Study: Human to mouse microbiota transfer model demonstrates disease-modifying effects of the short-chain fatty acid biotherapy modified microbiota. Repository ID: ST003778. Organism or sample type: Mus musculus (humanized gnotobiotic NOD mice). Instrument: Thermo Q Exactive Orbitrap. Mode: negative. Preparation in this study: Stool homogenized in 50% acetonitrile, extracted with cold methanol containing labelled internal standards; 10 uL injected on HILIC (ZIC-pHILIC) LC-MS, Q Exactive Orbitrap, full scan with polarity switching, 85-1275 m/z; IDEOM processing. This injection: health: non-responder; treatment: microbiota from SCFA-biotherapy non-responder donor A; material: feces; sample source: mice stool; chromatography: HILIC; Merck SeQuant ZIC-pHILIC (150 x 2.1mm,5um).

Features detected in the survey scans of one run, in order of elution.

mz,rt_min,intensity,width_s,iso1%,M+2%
240.123,4.85,1.9e6,6,-,-
129.092,4.85,1.9e6,5,-,-
195.588,4.85,1.8e6,10,-,-
351.182,4.85,1.8e6,6,-,-
415.187,4.85,1.8e6,7,-,-
269.139,4.85,1.8e6,6,-,-
277.122,4.85,1.8e6,9,-,-
315.144,4.85,1.8e6,9,-,-
319.213,4.85,1.7e6,11,-,-
422.192,4.85,1.7e6,14,-,-
446.156,4.85,1.7e6,6,-,-
421.187,4.85,1.7e6,5,-,-
405.162,4.85,1.7e6,14,-,-
397.185,4.85,1.6e6,15,-,-
265.144,4.85,1.6e6,8,-,-
348.109,4.85,1.6e6,17,-,-
338.171,4.85,1.6e6,20,-,-
361.141,4.85,1.5e6,10,-,-
326.207,4.85,1.5e6,5,-,-
448.237,4.85,1.5e6,14,-,-
227.093,4.85,1.3e6,25,-,-
781.349,4.85,1.2e6,6,-,-
435.178,4.85,1.2e6,11,-,-
530.284,4.85,1.2e6,5,-,-
263.058,4.85,1.1e6,14,-,-
449.109,4.85,1.1e6,30,-,-
291.088,4.85,1.0e6,13,-,-
339.108,4.85,9.7e5,30,-,-
290.103,4.85,9.5e5,29,-,-
315.181,4.87,3.2e6,7,-,-
371.228,4.87,3.1e6,5,-,-
150.097,4.87,3.1e6,8,-,-
260.615,4.87,3.0e6,8,-,-
377.087,4.87,3.0e6,14,-,-
278.103,4.87,2.9e6,12,-,-
357.214,4.87,2.9e6,10,28,-
369.191,4.87,2.7e6,7,-,-
284.113,4.87,2.7e6,10,-,-
317.197,4.87,2.6e6,8,-,-
257.175,4.87,2.6e6,6,-,-
299.149,4.87,2.5e6,26,-,-
255.160,4.87,2.5e6,5,-,-
389.254,4.87,2.4e6,7,-,-
313.165,4.87,2.4e6,9,-,-
264.623,4.87,2.4e6,5,-,-
373.186,4.87,2.4e6,8,-,-
289.166,4.87,2.2e6,9,-,-
211.098,4.87,2.2e6,9,-,-
236.089,4.87,2.1e6,6,-,-
267.134,4.87,2.1e6,49,-,-
301.165,4.87,2.1e6,11,-,-
208.592,4.87,2.0e6,5,-,-
348.159,4.87,1.9e6,13,-,-
227.103,4.87,1.8e6,5,-,-
385.187,4.87,1.8e6,15,-,-
439.199,4.87,1.7e6,11,-,-
173.118,4.87,1.7e6,4,-,-
210.628,4.87,1.6e6,13,-,-
261.171,4.87,1.6e6,6,-,-
223.097,4.87,1.6e6,10,-,-
371.183,4.87,1.6e6,14,-,-
295.154,4.87,1.6e6,6,-,-
275.187,4.87,1.6e6,5,-,-
332.164,4.87,1.6e6,5,-,-
235.081,4.87,1.6e6,13,-,-
256.641,4.87,1.5e6,9,-,-
318.098,4.87,1.5e6,28,-,-
426.192,4.87,1.4e6,6,-,-
265.120,4.87,1.4e6,10,-,-
127.076,4.87,1.3e6,7,-,-
375.202,4.87,1.3e6,5,-,-
253.120,4.87,1.2e6,14,-,-
487.165,4.87,1.2e6,5,-,-
362.124,4.87,1.2e6,18,-,-
269.103,4.87,1.1e6,15,-,-
232.643,4.87,1.1e6,5,-,-
178.092,4.87,1.0e6,15,-,-
337.165,4.87,1.0e6,10,-,-
115.076,4.88,3.1e6,8,-,-
540.255,4.88,2.7e6,6,-,-
503.251,4.88,2.7e6,6,-,-
219.587,4.88,2.5e6,6,-,-
291.109,4.88,2.2e6,6,-,-
279.087,4.88,2.0e6,18,-,-
423.175,4.88,2.0e6,11,-,-
450.225,4.88,1.8e6,5,-,-
393.264,4.88,1.7e6,5,-,-
255.135,4.88,1.7e6,8,-,-
287.056,4.88,1.6e6,14,-,-
349.093,4.88,1.5e6,27,-,-
343.177,4.88,1.5e6,5,-,-
157.087,4.88,1.4e6,8,-,-
285.135,4.88,1.4e6,5,-,-
234.077,4.88,1.3e6,15,-,-
467.166,4.88,1.3e6,10,-,-
338.124,4.88,1.2e6,11,-,-
241.108,4.88,1.2e6,9,-,-
170.095,4.88,1.2e6,5,-,-
311.149,4.88,1.0e6,10,-,-
393.167,4.90,2.8e6,9,-,-
387.154,4.90,2.3e6,9,-,-
441.214,4.90,2.1e6,10,-,-
253.108,4.90,1.9e6,19,-,-
379.103,4.90,1.7e6,34,-,-
175.098,4.90,1.6e6,6,-,-
316.187,4.91,2.3e6,14,-,-
489.238,4.91,2.1e6,10,-,-
287.150,4.91,1.9e6,24,-,-
237.077,4.91,1.3e6,28,-,-
306.098,4.91,1.3e6,10,-,-
327.103,4.91,1.2e6,9,-,-
320.114,4.91,1.1e6,21,-,-
268.119,4.91,1.1e6,12,-,-
350.172,4.91,1.1e6,6,-,-
364.104,4.91,9.7e5,17,-,-
360.109,4.91,8.4e5,52,-,-
308.113,4.93,1.7e6,24,-,-
185.106,4.93,1.4e6,13,-,-
477.195,4.93,1.2e6,12,-,-
266.103,4.93,1.2e6,14,-,-
280.083,4.93,1.0e6,12,-,-
259.119,4.93,9.6e5,8,-,-
292.083,4.93,9.2e5,5,-,-
327.157,4.93,8.4e5,13,-,-
355.103,4.93,7.9e5,105,-,-
297.147,4.94,2.8e6,14,-,-
200.093,4.94,2.7e6,13,-,-
325.093,4.94,2.4e6,86,-,-
309.097,4.94,2.0e6,27,-,-
307.083,4.94,1.7e6,23,-,-
339.072,4.94,1.7e6,32,-,-
209.082,4.94,1.5e6,34,-,-
349.201,4.94,1.4e6,6,-,-
225.077,4.94,1.1e6,114,-,-
265.072,4.94,1.1e6,17,-,-
376.104,4.94,9.7e5,18,-,-
239.093,4.94,7.8e5,22,-,-
232.063,4.94,7.5e5,14,-,-
365.087,4.94,7.3e5,54,-,-
181.051,4.94,6.3e5,34,-,-
257.067,4.96,2.0e6,21,-,-
311.077,4.96,1.8e6,60,-,-
314.124,4.96,1.6e6,10,-,-
235.109,4.96,1.1e6,19,-,-
212.093,4.96,9.0e5,29,-,-
274.130,4.96,8.7e5,27,-,-
392.135,4.96,7.3e5,13,-,-
293.151,4.97,2.6e6,26,-,-
322.129,4.97,2.1e6,15,-,-
371.219,4.97,1.8e6,8,-,-
267.087,4.97,1.4e6,32,-,-
361.093,4.97,1.3e6,24,-,-
255.088,4.97,1.1e6,105,-,-
280.119,4.97,1.0e6,36,-,-
184.098,4.97,9.8e5,15,-,-
363.181,4.97,9.0e5,21,-,-
292.118,4.97,8.0e5,7,-,-
352.139,4.97,7.9e5,10,-,-
221.122,4.97,7.9e5,8,-,-
486.330,4.97,6.8e5,29,-,-
340.140,4.97,6.5e5,13,-,-
283.118,4.97,6.0e5,12,-,-
381.118,4.97,5.5e5,13,-,-
257.114,4.97,5.4e5,9,-,-
298.115,4.97,4.9e5,41,-,-
337.092,4.99,1.6e6,27,-,-
257.138,4.99,1.3e6,24,-,-
247.111,4.99,1.1e6,10,-,-
406.197,4.99,8.4e5,26,-,-
201.077,4.99,7.8e5,9,-,-
279.051,4.99,5.5e5,51,-,-
215.140,5.00,1.9e6,21,-,-
365.136,5.00,1.1e6,22,-,-
208.061,5.00,9.9e5,21,-,-
304.134,5.02,2.0e6,17,-,-
303.090,5.02,1.7e6,22,-,-
341.088,5.02,1.4e6,91,-,-
238.072,5.02,1.4e6,103,-,-
358.198,5.02,1.1e6,25,-,-
549.237,5.02,8.6e5,18,-,-
483.312,5.02,6.9e5,25,-,-
374.125,5.02,6.7e5,12,-,-
434.146,5.02,6.6e5,7,-,-
183.049,5.02,6.6e5,11,-,-
413.207,5.02,6.4e5,34,-,-
204.070,5.02,5.5e5,6,-,-
182.082,5.02,4.7e5,12,-,-
378.119,5.04,2.3e6,34,-,-
240.088,5.04,1.2e6,36,-,-
282.098,5.04,9.7e5,25,-,-
499.306,5.04,9.7e5,23,-,-
202.596,5.04,8.2e5,11,-,-
353.087,5.04,7.5e5,86,-,-
305.106,5.04,7.3e5,8,-,-
334.129,5.04,5.7e5,31,-,-
385.114,5.04,5.1e5,21,-,-
810.470,5.04,4.5e5,25,-,-
323.112,5.04,3.8e5,9,-,-
270.098,5.05,1.8e6,57,-,-
299.056,5.05,1.7e6,75,-,-
232.119,5.05,1.4e6,17,-,-
367.103,5.05,1.3e6,84,-,-
241.119,5.05,1.2e6,25,-,-
226.108,5.05,1.0e6,21,-,-
456.356,5.05,9.7e5,44,-,-
271.119,5.05,7.7e5,23,-,-
227.140,5.05,7.6e5,21,-,-
545.128,5.05,5.8e5,22,-,-
290.638,5.05,5.4e5,27,-,-
263.129,5.05,5.0e5,30,-,-
230.139,5.05,4.8e5,5,-,-
294.098,5.07,2.2e6,61,-,-
229.119,5.07,8.7e5,17,-,-
219.175,5.07,5.8e5,33,-,-
509.273,5.07,5.4e5,25,-,-
450.140,5.07,4.0e5,8,-,-
375.177,5.08,1.8e6,25,-,-
252.087,5.08,9.8e5,116,-,-
237.060,5.08,8.6e5,18,-,-
297.061,5.08,6.0e5,43,-,-
369.117,5.08,4.6e5,9,-,-
354.119,5.08,3.9e5,4,-,-
225.041,5.08,3.7e5,12,-,-
347.136,5.10,2.6e6,18,22,-
259.155,5.10,2.6e6,33,-,-
244.083,5.10,2.0e6,28,-,-
283.082,5.10,1.2e6,61,-,-
305.067,5.10,6.3e5,64,-,-
310.128,5.10,5.0e5,10,-,-
336.108,5.11,1.4e6,31,-,-
301.057,5.11,7.9e5,25,-,-
351.157,5.11,6.0e5,23,-,-
292.119,5.11,5.8e5,18,-,-
178.595,5.11,4.9e5,15,-,-
192.067,5.13,9.0e5,17,-,-
380.182,5.13,6.0e5,24,-,-
297.098,5.14,1.4e6,61,-,-
180.067,5.14,6.4e5,70,-,-
338.090,5.14,3.7e5,6,-,-
459.219,5.14,3.7e5,6,-,-
385.162,5.14,3.7e5,7,-,-
307.071,5.16,5.5e5,22,-,-
250.072,5.17,1.9e6,63,-,-
322.093,5.17,9.2e5,64,-,-
472.351,5.17,9.2e5,44,-,-
222.077,5.17,7.7e5,18,-,-
554.139,5.17,7.2e5,27,-,-
272.161,5.19,9.3e5,34,-,-
131.071,5.19,8.0e5,23,-,-
459.375,5.19,6.7e5,45,-,-
563.159,5.19,6.5e5,28,-,-
429.235,5.19,5.6e5,20,-,-
352.140,5.19,5.2e5,13,-,-
342.116,5.19,4.8e5,23,-,-
299.113,5.19,4.7e5,16,-,-
490.361,5.20,1.1e6,72,-,-
372.214,5.20,1.0e6,31,-,-
324.108,5.20,1.0e6,58,-,-
500.309,5.20,5.5e5,8,-,-
305.105,5.20,5.0e5,20,-,-
346.130,5.20,4.6e5,10,-,-
410.227,5.20,4.6e5,34,-,-
260.114,5.22,1.2e6,24,-,-
287.128,5.22,6.2e5,24,-,-
409.192,5.22,5.4e5,6,-,-
185.603,5.22,4.9e5,18,-,-
240.124,5.22,4.6e5,10,-,-
380.104,5.22,4.4e5,5,-,-
323.162,5.22,4.4e5,64,-,-
365.233,5.22,4.4e5,39,-,-
272.114,5.22,4.1e5,25,-,-
314.110,5.22,3.9e5,11,-,-
637.310,5.22,3.6e5,13,-,-
229.144,5.23,3.0e6,35,14,-
300.109,5.23,7.2e5,47,-,-
332.182,5.23,6.3e5,26,-,-
262.073,5.23,6.3e5,49,-,-
322.142,5.23,6.0e5,26,-,-
330.099,5.23,5.3e5,16,-,-
327.120,5.23,5.3e5,12,-,-
265.145,5.23,4.6e5,15,-,-
181.069,5.23,4.5e5,16,-,-
238.044,5.23,4.3e5,13,-,-
301.073,5.23,4.3e5,6,-,-
233.103,5.23,4.3e5,11,-,-
320.077,5.23,4.1e5,21,-,-
374.088,5.23,3.5e5,11,-,-
405.049,5.25,1.5e6,26,-,-
243.088,5.25,1.0e6,100,-,-
266.067,5.25,8.0e5,42,-,-
326.124,5.25,5.9e5,14,-,-
475.371,5.25,5.5e5,43,-,-
224.056,5.25,5.1e5,74,-,-
289.093,5.25,4.7e5,6,-,-
303.072,5.25,4.4e5,43,-,-
344.113,5.25,3.9e5,9,-,-
169.098,5.25,3.5e5,9,-,-
302.172,5.26,1.1e6,35,-,-
809.468,5.26,8.7e5,44,-,-
568.303,5.26,6.0e5,20,-,-
215.048,5.26,6.0e5,11,-,-
431.097,5.26,4.6e5,14,-,-
396.129,5.26,4.4e5,28,-,-
329.104,5.26,3.9e5,7,-,-
279.217,5.26,3.4e5,7,-,-
114.069,5.28,1.3e6,22,-,-
102.064,5.28,8.5e5,81,-,-
283.062,5.28,6.5e5,28,-,-
327.157,5.28,5.5e5,16,-,-
515.290,5.28,4.5e5,21,-,-
314.125,5.28,4.0e5,10,-,-
288.190,5.29,2.5e6,50,17,-
242.090,5.29,7.8e5,72,-,-
368.134,5.29,6.4e5,35,-,-
619.421,5.29,6.3e5,44,-,-
340.140,5.29,4.0e5,16,-,-
103.040,5.31,1.3e6,26,-,-
230.103,5.31,7.0e5,29,-,-
125.900,5.31,4.7e5,47,-,-
381.191,5.31,3.6e5,10,-,-
263.093,5.31,3.5e5,6,-,-
358.124,5.32,4.6e5,22,-,-
153.019,5.32,3.5e5,7,-,-
190.054,5.34,1.7e6,51,-,-
247.119,5.34,1.2e6,44,-,-
279.099,5.34,5.8e5,21,-,-
283.118,5.34,4.0e5,7,-,-
195.086,5.34,3.9e5,10,-,-
289.129,5.34,3.9e5,8,-,-
352.104,5.35,5.8e5,54,-,-
340.158,5.35,4.9e5,11,-,-
210.077,5.37,1.5e6,94,-,-
279.135,5.37,5.1e5,86,-,-
291.144,5.37,4.7e5,18,-,-
518.320,5.37,4.4e5,6,-,-
250.659,5.37,3.9e5,5,-,-
237.113,5.37,3.7e5,15,-,-
166.054,5.38,8.6e5,61,-,-
364.186,5.38,4.9e5,24,-,-
259.119,5.38,4.8e5,84,-,-
298.093,5.38,4.7e5,22,-,-
289.094,5.38,4.7e5,12,-,-
361.161,5.38,4.7e5,71,-,-
344.134,5.38,4.4e5,5,-,-
605.405,5.40,6.7e5,45,-,-
257.149,5.40,4.9e5,7,-,-
327.217,5.40,4.3e5,27,-,-
422.144,5.40,3.6e5,6,-,-
161.082,5.40,3.6e5,15,-,-
204.091,5.41,4.5e5,29,-,-
257.114,5.41,4.2e5,17,-,-
408.130,5.43,4.0e5,8,-,-
144.045,5.43,3.8e5,6,-,-
500.308,5.43,3.5e5,9,-,-
123.902,5.44,6.2e5,76,-,-
308.077,5.44,4.4e5,5,-,-
256.082,5.46,9.6e5,94,-,-
269.115,5.46,4.9e5,32,-,-
263.141,5.46,4.7e5,20,-,-
353.049,5.46,3.8e5,10,-,-
317.067,5.47,3.7e5,10,-,-
248.058,5.47,3.5e5,50,-,-
554.282,5.47,3.4e5,5,-,-
378.092,5.47,3.4e5,15,-,-
215.048,5.49,4.5e5,30,-,-
314.110,5.49,4.2e5,15,-,-
305.087,5.49,3.9e5,12,-,-
265.092,5.50,1.0e6,49,-,-
273.135,5.50,5.9e5,28,-,-
329.066,5.52,4.8e5,12,-,-
344.111,5.53,4.8e5,23,-,-
281.067,5.55,9.7e5,76,-,-
257.148,5.55,5.0e5,9,-,-
281.139,5.55,4.3e5,14,-,-
315.072,5.55,4.1e5,72,-,-
361.140,5.55,3.7e5,15,-,-
346.093,5.55,3.4e5,60,-,-
299.128,5.57,5.3e5,58,-,-
202.128,5.57,4.3e5,27,-,-
330.098,5.57,4.2e5,54,-,-
249.042,5.57,3.6e5,15,-,-
250.659,5.60,4.8e5,13,-,-
314.125,5.60,4.1e5,14,-,-
381.191,5.61,6.4e5,8,-,-
285.112,5.61,5.2e5,17,-,-
330.203,5.61,4.9e5,28,-,-
390.167,5.61,4.5e5,14,-,-
554.282,5.61,4.2e5,13,-,-
393.288,5.61,3.6e5,14,-,-
291.109,5.63,5.9e5,12,-,-
326.124,5.63,4.9e5,56,-,-
194.079,5.63,4.5e5,15,-,-
352.140,5.63,4.4e5,54,-,-
491.287,5.63,3.9e5,18,-,-
389.163,5.63,3.7e5,6,-,-
239.103,5.63,3.7e5,9,-,-
115.040,5.63,3.7e5,24,-,-
421.259,5.63,3.7e5,14,-,-
272.114,5.63,3.6e5,15,-,-
256.065,5.64,2.1e6,8,-,-
